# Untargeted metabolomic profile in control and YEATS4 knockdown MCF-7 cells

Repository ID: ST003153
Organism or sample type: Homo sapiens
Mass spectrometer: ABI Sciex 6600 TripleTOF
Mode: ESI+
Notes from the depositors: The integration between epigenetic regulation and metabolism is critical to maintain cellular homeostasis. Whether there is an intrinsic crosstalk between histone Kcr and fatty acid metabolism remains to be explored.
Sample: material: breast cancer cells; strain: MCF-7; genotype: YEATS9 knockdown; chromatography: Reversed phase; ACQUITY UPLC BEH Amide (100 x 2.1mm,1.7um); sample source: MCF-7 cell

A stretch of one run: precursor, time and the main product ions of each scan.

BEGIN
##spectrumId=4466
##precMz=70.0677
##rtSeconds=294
MZ;Relative intensity
40.9183;0.56
41.0397;10.99
42.0406;1.69
43.0554;6.06
44.0515;2.25
53.0416;1.69
54.0009;0.56
68.0522;13.46
70.0679;100.00
END

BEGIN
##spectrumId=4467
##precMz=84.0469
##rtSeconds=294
MZ;Relative intensity
41.0406;15.30
42.0351;100.00
43.0194;30.59
51.0133;6.56
53.0160;6.56
56.0503;53.03
57.9880;6.56
66.9794;6.56
68.0522;7.65
69.0610;6.56
70.0667;60.64
70.9044;6.56
71.0181;6.56
84.0470;22.95
END

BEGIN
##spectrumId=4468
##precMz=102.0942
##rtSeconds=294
MZ;Relative intensity
41.0388;3.20
42.0360;3.20
43.0563;3.20
44.9807;3.20
46.9953;3.20
58.0662;100.00
59.0750;8.01
END

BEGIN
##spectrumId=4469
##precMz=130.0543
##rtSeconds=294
MZ;Relative intensity
41.0388;31.76
43.0286;7.94
44.0132;7.94
45.0486;6.81
56.0535;31.76
58.0662;15.88
67.0565;7.94
70.0667;93.36
71.0465;7.94
78.8825;7.94
84.0470;100.00
102.0917;7.94
110.0127;7.94
130.0532;7.94
END

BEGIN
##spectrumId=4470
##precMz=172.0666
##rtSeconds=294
MZ;Relative intensity
41.0388;9.00
70.0691;10.50
81.0465;10.50
84.0470;100.00
96.0715;10.50
97.0673;10.50
109.0670;10.50
112.9283;21.00
113.0747;21.00
130.0596;10.50
139.0489;10.50
141.0430;10.50
164.8050;10.50
166.9807;10.50
END

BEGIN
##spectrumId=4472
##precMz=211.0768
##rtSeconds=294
MZ;Relative intensity
41.0370;3.70
62.9407;4.31
63.9110;3.70
66.8874;3.70
67.0530;3.70
70.0726;3.70
75.0581;3.70
84.0483;100.00
98.0974;4.31
108.0493;8.62
109.0406;4.31
109.9744;4.31
125.1024;4.31
130.0548;33.37
END

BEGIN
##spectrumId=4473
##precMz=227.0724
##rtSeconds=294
MZ;Relative intensity
43.0572;28.56
70.0655;66.65
82.0033;28.56
84.0457;66.65
85.0031;33.33
96.0399;33.33
103.0054;66.65
110.0879;33.33
112.0593;100.00
116.0743;33.33
126.0300;33.33
151.0501;33.33
209.1486;33.33
225.0849;33.33
END

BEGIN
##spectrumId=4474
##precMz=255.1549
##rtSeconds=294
MZ;Relative intensity
54.9864;6.01
56.9673;6.01
70.0655;28.39
72.9629;6.01
83.0630;6.01
93.0446;9.01
98.9791;76.90
110.0747;100.00
112.9253;6.01
136.0114;16.38
154.0251;18.88
156.0831;15.03
164.1237;9.01
214.0446;23.11
END

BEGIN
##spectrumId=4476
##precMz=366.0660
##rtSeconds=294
MZ;Relative intensity
70.0667;58.69
86.1002;3.73
110.0717;3.73
116.0727;100.00
156.0778;3.73
235.1295;3.73
END

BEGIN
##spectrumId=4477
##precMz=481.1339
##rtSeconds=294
MZ;Relative intensity
70.0691;4.89
116.0727;100.00
END

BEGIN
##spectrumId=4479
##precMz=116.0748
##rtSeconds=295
MZ;Relative intensity
70.0679;100.00
END

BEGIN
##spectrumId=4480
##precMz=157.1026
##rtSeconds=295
MZ;Relative intensity
42.0351;3.15
70.0667;100.00
END

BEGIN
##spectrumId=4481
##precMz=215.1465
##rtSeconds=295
MZ;Relative intensity
58.0662;14.47
70.0667;40.06
72.0832;100.00
98.0626;10.85
98.9763;31.01
100.0769;7.23
112.0802;7.23
112.9253;7.23
114.0572;7.23
116.0743;7.23
128.0766;7.23
154.9334;7.23
156.0743;7.23
157.0978;7.23
END

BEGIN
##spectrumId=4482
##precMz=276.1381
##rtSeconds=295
MZ;Relative intensity
67.0565;28.66
69.0704;28.66
72.0820;42.99
73.0674;28.66
86.0051;28.66
86.9906;28.66
93.0717;57.32
98.9777;100.00
132.0142;42.99
135.0870;28.66
151.0622;28.66
154.1315;57.32
156.0410;28.66
212.1265;28.66
END

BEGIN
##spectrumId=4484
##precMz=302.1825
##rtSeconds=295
MZ;Relative intensity
70.0679;100.00
72.0832;8.12
86.0976;5.42
104.1152;5.42
116.0727;5.42
169.1396;40.31
184.0814;15.54
186.0813;5.42
220.0363;5.42
238.0521;5.42
260.9689;5.42
END

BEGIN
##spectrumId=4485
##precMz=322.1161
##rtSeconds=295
MZ;Relative intensity
60.0457;50.39
70.0667;33.59
102.0605;33.59
104.1109;100.00
117.0590;50.39
118.0907;33.59
120.0905;33.59
130.0564;33.59
146.9911;67.19
147.9879;33.59
175.1208;67.19
263.0367;89.21
270.1431;33.59
305.1947;33.59
END

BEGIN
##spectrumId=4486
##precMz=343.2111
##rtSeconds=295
MZ;Relative intensity
44.0505;20.00
70.0667;100.00
71.0240;20.00
72.0832;60.01
86.0963;39.99
104.1095;39.99
114.9384;20.00
116.0788;20.00
122.0715;39.99
146.9826;60.01
155.0839;79.98
172.9572;39.99
183.1540;39.99
230.1182;39.99
END

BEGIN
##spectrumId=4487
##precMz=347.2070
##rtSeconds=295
MZ;Relative intensity
69.0739;7.44
86.0963;100.00
87.0601;4.96
105.0724;4.96
115.0515;4.96
120.0736;4.96
130.0516;4.96
155.0856;4.96
END

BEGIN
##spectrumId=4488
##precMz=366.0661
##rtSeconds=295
MZ;Relative intensity
70.0667;36.69
86.0989;3.95
116.0727;100.00
END

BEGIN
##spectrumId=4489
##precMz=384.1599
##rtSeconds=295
MZ;Relative intensity
40.9758;5.54
68.8894;5.54
70.0667;16.63
84.8956;5.54
104.0507;5.54
116.0743;27.71
117.0940;11.08
154.0216;22.17
172.0324;11.08
214.0302;11.08
253.1124;11.08
269.0908;100.00
287.1039;11.08
315.8632;11.08
END

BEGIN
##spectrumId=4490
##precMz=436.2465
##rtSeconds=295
MZ;Relative intensity
44.0524;50.00
60.0457;50.00
71.0702;25.00
74.0606;25.00
84.0431;25.00
108.0449;25.00
109.0156;25.00
116.0773;50.00
126.0599;100.00
144.0734;75.00
186.0909;50.00
204.0883;75.00
233.1619;100.00
269.0954;50.00
END

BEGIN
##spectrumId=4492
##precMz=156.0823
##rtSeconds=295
MZ;Relative intensity
56.0576;7.79
56.9673;23.38
70.0678;7.79
70.9600;7.79
78.9736;7.79
81.0452;15.59
82.0567;31.18
83.0616;23.38
93.0473;31.18
95.0617;23.38
102.0363;7.79
110.0746;100.00
111.0603;7.79
114.0736;15.59
END

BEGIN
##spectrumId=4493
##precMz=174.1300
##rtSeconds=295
MZ;Relative intensity
43.0240;9.95
45.0353;19.91
46.0654;100.00
58.9962;29.86
69.0341;19.91
70.0667;74.90
71.0630;49.76
83.0603;19.91
86.0637;19.91
87.0482;69.92
88.0898;19.91
96.0467;19.91
101.0167;82.71
128.0288;39.82
END

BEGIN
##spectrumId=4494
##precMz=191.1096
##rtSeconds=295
MZ;Relative intensity
44.0533;12.73
55.9199;6.37
56.0503;31.81
57.0299;6.37
70.0667;6.37
71.0678;12.73
74.0617;100.00
84.0469;12.73
85.9151;6.37
100.0262;6.37
108.9099;6.37
120.0627;6.37
128.0272;6.37
148.1143;12.73
END

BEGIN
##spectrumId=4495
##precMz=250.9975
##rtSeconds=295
MZ;Relative intensity
56.0482;16.60
80.0538;16.60
84.0779;16.60
95.0658;16.60
97.0617;16.60
107.0901;33.20
111.9358;16.60
116.0727;33.20
128.1020;16.60
136.0671;33.20
144.9281;16.60
146.0860;16.60
196.9697;66.41
223.9833;100.00
END

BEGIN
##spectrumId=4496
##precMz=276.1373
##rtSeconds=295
MZ;Relative intensity
55.0541;20.00
59.0005;20.00
76.0205;39.99
86.0076;39.99
91.0558;39.99
93.0703;39.99
97.0118;79.98
98.9790;100.00
154.1349;39.99
156.0373;39.99
195.0926;39.99
212.1202;39.99
230.1223;39.99
258.1227;39.99
END

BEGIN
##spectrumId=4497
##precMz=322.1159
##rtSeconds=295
MZ;Relative intensity
70.0631;12.46
77.0484;12.46
84.0340;12.46
102.0604;12.46
104.1080;49.85
117.0528;12.46
146.9825;37.38
147.9553;12.46
171.0034;12.46
175.1281;12.46
219.0533;24.93
220.9774;12.46
263.0434;100.00
305.2043;24.93
END

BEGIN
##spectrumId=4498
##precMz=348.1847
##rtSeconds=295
MZ;Relative intensity
56.0482;16.31
60.0588;16.31
70.0667;32.62
72.0808;16.31
86.0962;16.31
98.9888;16.31
104.0564;32.62
112.0920;24.46
116.0727;24.46
136.0638;59.62
146.0673;46.80
158.0998;43.51
175.1263;100.00
348.1861;32.62
END

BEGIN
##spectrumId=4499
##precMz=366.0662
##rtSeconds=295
MZ;Relative intensity
70.0655;39.43
110.0761;4.10
116.0742;100.00
END

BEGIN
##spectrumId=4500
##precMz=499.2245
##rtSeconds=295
MZ;Relative intensity
60.0479;3.70
70.0408;3.70
106.0528;3.70
116.0727;14.82
136.0769;100.00
169.0628;3.70
213.0956;11.11
223.1092;29.64
231.1104;11.11
251.1150;11.11
269.1159;7.41
288.1405;7.41
330.1607;7.41
338.1398;7.41
END

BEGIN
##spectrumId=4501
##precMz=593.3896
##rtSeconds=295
MZ;Relative intensity
42.9273;8.64
71.0287;8.64
100.8769;17.29
104.1080;8.64
117.8875;8.64
136.0818;8.64
184.0775;17.29
213.1284;100.00
251.0994;17.29
269.0837;17.29
353.2763;17.29
381.2874;17.29
478.3264;17.29
593.3931;54.54
END

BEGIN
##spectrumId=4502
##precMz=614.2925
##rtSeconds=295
MZ;Relative intensity
86.0910;20.00
110.9137;20.00
116.0772;39.99
135.8966;20.00
136.0818;60.01
213.1366;20.00
231.1168;20.00
231.7775;20.00
269.1298;39.99
366.1795;39.99
376.1675;100.00
394.1770;60.01
463.1935;39.99
481.2107;39.99
END

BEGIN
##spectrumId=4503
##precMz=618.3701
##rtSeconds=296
MZ;Relative intensity
177.8315;25.00
183.8602;25.00
251.1195;25.00
272.1655;25.00
311.1872;25.00
326.3236;25.00
329.1783;25.00
351.1952;25.00
372.2418;50.00
382.2127;50.00
400.2297;75.00
471.3014;50.00
499.3047;100.00
614.3832;50.00
END

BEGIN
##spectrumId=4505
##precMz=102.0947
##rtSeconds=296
MZ;Relative intensity
41.0415;7.62
42.0351;7.62
43.0572;11.43
44.0505;3.81
46.0272;3.26
47.0001;3.81
52.9403;3.26
54.9551;3.26
56.0534;3.81
58.0683;100.00
59.0804;11.43
60.9563;3.81
67.0656;3.81
72.0474;3.81
END

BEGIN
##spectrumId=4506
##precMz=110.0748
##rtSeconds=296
MZ;Relative intensity
51.0153;28.56
51.9764;28.56
54.0339;28.56
55.0781;28.56
56.0534;66.65
58.0651;28.56
58.9174;28.56
59.0761;28.56
61.0858;28.56
63.8919;28.56
81.0464;33.33
83.0642;100.00
93.0473;66.65
103.9818;33.33
END

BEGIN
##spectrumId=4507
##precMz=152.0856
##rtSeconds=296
MZ;Relative intensity
46.9760;5.96
53.0416;5.96
56.0524;38.16
61.0123;11.91
63.0075;100.00
65.0406;5.96
74.0218;11.91
77.0422;17.87
79.0598;5.96
81.0578;5.96
83.0629;5.96
106.0702;11.91
107.0785;33.20
134.0679;11.91
END

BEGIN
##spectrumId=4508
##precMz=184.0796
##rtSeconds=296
MZ;Relative intensity
45.0344;8.50
60.0816;12.76
63.0075;8.50
71.0749;12.76
77.0397;8.50
82.9989;59.81
86.0962;27.03
91.0584;17.00
93.0486;17.00
98.9860;21.25
101.0153;17.00
110.0746;100.00
111.0069;21.25
125.0033;28.25
END

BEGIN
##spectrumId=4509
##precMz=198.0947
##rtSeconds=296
MZ;Relative intensity
83.0629;7.89
93.0459;4.06
95.0617;6.46
98.9776;16.05
110.0746;100.00
156.0830;3.39
END

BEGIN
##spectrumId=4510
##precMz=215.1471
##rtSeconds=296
MZ;Relative intensity
42.0342;3.30
58.0672;6.60
60.0795;9.90
70.0655;30.00
72.0832;100.00
83.0629;6.60
98.9776;49.56
99.9798;6.60
110.0731;25.29
112.0801;6.60
112.9268;13.20
128.0749;6.60
142.9587;6.60
215.1500;13.20
END

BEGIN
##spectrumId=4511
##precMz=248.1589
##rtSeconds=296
MZ;Relative intensity
40.9758;10.88
59.0469;10.88
64.9262;10.88
70.0655;32.64
71.9615;10.88
72.0820;32.64
81.9981;32.64
83.0091;10.88
85.0303;100.00
93.9973;10.88
98.9790;10.88
103.0410;21.77
145.1024;21.77
163.9184;21.77
END

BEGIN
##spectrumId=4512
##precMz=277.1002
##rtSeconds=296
MZ;Relative intensity
60.0370;33.33
76.0426;66.65
93.0595;33.33
94.0736;33.33
98.9776;100.00
106.9738;33.33
125.0945;33.33
136.0097;66.65
138.9925;33.33
146.8428;33.33
157.0308;33.33
160.9095;33.33
165.9959;33.33
190.2180;33.33
END

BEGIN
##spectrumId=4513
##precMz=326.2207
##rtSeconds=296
MZ;Relative intensity
59.0512;34.72
63.0410;11.57
70.0702;76.56
86.1015;34.72
96.0770;11.57
98.0709;23.14
104.0578;11.57
116.0711;46.29
154.0180;23.14
198.1866;23.14
205.0590;23.14
213.1264;100.00
229.1597;34.72
299.2892;23.14
END

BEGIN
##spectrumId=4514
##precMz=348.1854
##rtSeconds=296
MZ;Relative intensity
56.0503;17.50
60.0544;17.50
61.0166;17.50
70.0690;43.75
86.1002;35.01
87.1059;17.50
98.0639;17.50
104.0535;35.01
116.0742;43.75
136.0654;50.83
146.0690;100.00
158.0963;54.15
175.1207;98.14
348.1861;26.25
END

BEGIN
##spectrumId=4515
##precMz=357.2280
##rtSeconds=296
MZ;Relative intensity
61.0090;12.39
70.0655;100.00
72.0581;12.39
86.1041;12.39
98.0611;24.78
110.0274;12.39
114.1082;12.39
116.0742;24.78
127.0876;24.78
141.1063;49.56
147.0830;24.78
169.1012;49.56
171.1211;24.78
244.1467;24.78
END

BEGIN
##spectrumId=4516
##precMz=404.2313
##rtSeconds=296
MZ;Relative intensity
69.0458;14.73
70.0643;14.73
86.0962;73.68
101.0761;14.73
116.0727;14.73
129.0757;14.73
136.0474;14.73
141.0729;14.73
143.1201;100.00
171.1009;14.73
186.0907;73.68
197.1374;29.47
271.1926;73.68
404.2264;73.68
END

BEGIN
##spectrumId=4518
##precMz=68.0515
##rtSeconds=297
MZ;Relative intensity
40.0553;21.42
41.0397;75.00
41.8349;25.00
42.0351;21.42
43.0692;21.42
46.9586;21.42
47.1785;25.00
47.9441;21.42
49.0323;25.00
51.0464;21.42
53.0016;21.42
54.9489;21.42
55.5956;50.00
68.0544;100.00
END

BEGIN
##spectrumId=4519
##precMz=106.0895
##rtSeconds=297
MZ;Relative intensity
41.0406;50.00
42.0360;100.00
43.0184;21.42
44.0514;50.00
45.0344;100.00
46.9741;21.42
58.0661;25.00
58.9886;25.00
61.0836;25.00
68.0532;25.00
70.0655;75.00
77.0385;25.00
78.0396;50.00
82.8683;25.00
END

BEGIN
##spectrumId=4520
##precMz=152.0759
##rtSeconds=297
MZ;Relative intensity
56.0513;73.73
58.0511;8.30
59.0620;8.30
61.0122;33.20
63.0075;100.00
65.0394;16.60
65.9927;8.30
74.0242;16.60
76.0315;16.60
106.0716;16.60
107.0712;33.20
134.0679;16.60
135.0362;16.60
152.0777;33.20
END

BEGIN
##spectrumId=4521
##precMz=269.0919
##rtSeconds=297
MZ;Relative intensity
43.9163;25.00
70.0678;50.00
84.9590;25.00
91.0571;25.00
95.0589;25.00
98.9775;25.00
102.8812;25.00
110.0760;75.00
136.0719;25.00
137.0475;100.00
154.0232;50.00
156.0882;25.00
178.1295;25.00
237.0749;25.00
END

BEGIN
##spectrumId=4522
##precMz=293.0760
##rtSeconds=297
MZ;Relative intensity
72.0819;100.00
83.9812;50.00
98.0987;100.00
101.0605;50.00
110.0627;50.00
119.0899;100.00
128.8283;50.00
129.0693;50.00
136.0703;50.00
170.0601;50.00
172.0820;100.00
176.8825;100.00
194.8806;50.00
198.9569;50.00
END

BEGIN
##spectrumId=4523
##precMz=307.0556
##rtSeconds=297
MZ;Relative intensity
75.0263;33.33
86.0962;66.65
144.9297;66.65
148.0441;66.65
160.9094;100.00
178.9332;28.56
179.8122;28.56
180.0648;28.56
183.8315;28.56
186.0734;33.33
205.0670;33.33
237.8177;33.33
253.1300;33.33
261.1389;33.33
END

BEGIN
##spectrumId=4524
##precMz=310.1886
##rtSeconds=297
MZ;Relative intensity
43.0194;5.60
70.0666;85.40
81.0464;11.20
98.0611;21.73
116.0711;20.26
122.0760;52.93
123.0749;24.54
126.0551;11.20
170.0692;75.34
171.0695;100.00
188.0802;47.92
189.0838;42.87
213.1324;84.72
269.0928;14.00
END

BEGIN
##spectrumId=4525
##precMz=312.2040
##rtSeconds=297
MZ;Relative intensity
70.0666;100.00
72.0819;13.12
98.0694;13.12
116.0726;26.25
122.0698;19.69
126.0535;13.12
154.0197;19.69
156.0373;13.12
169.1395;35.94
170.0747;19.69
171.0751;19.69
172.0636;13.12
190.0803;19.69
271.1115;19.69
END

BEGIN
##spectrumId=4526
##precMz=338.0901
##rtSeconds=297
MZ;Relative intensity
70.0655;9.48
83.0475;9.48
86.0962;18.96
101.0704;9.48
104.1094;100.00
106.9956;9.48
107.8827;9.48
120.1613;9.48
121.0255;9.48
127.0558;9.48
154.0232;9.48
160.9023;18.96
176.8750;9.48
182.0675;9.48
END

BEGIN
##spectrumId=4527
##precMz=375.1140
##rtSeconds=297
MZ;Relative intensity
70.0655;50.00
82.8773;50.00
86.1001;50.00
87.1059;50.00
116.0756;50.00
145.0533;50.00
154.9892;50.00
160.0442;50.00
176.8844;100.00
177.9308;50.00
188.9582;50.00
199.0917;50.00
314.1667;100.00
363.9077;100.00
END

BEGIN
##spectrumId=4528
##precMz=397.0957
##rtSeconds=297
MZ;Relative intensity
100.0810;100.00
116.0802;50.00
118.0997;50.00
176.8806;50.00
182.8192;50.00
208.0219;50.00
210.2677;50.00
213.1283;100.00
217.8008;50.00
220.0402;50.00
225.1542;50.00
235.1142;50.00
238.0562;50.00
248.7709;50.00
END

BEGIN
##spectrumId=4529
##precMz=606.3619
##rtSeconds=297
MZ;Relative intensity
183.0872;2.90
184.0793;2.90
201.1613;2.90
261.7252;2.90
264.1841;2.90
287.1512;2.90
382.0257;2.48
382.4571;2.48
390.1914;2.90
420.7575;2.90
589.1553;2.90
589.3464;2.90
604.4882;2.90
606.3589;100.00
END

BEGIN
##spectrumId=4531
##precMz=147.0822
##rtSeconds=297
MZ;Relative intensity
41.0541;15.06
42.0360;15.06
44.0505;70.31
64.9295;100.00
65.0383;35.16
69.0142;17.58
71.9508;17.58
72.0652;17.58
84.0830;70.31
86.0636;70.31
91.0584;70.31
102.9254;17.58
105.9587;17.58
119.0623;35.16
END

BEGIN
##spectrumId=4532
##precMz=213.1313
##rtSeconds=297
MZ;Relative intensity
68.0509;4.55
70.0666;100.00
98.0625;4.55
116.0756;9.10
END

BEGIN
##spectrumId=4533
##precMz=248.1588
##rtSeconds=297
MZ;Relative intensity
40.9488;3.74
59.0534;3.74
60.0588;3.74
70.0666;11.23
85.0302;100.00
87.0481;7.49
94.9301;11.23
103.0409;11.23
103.9288;3.74
107.0828;3.74
114.0601;7.49
116.0787;7.49
146.9211;7.49
149.9552;3.74
END
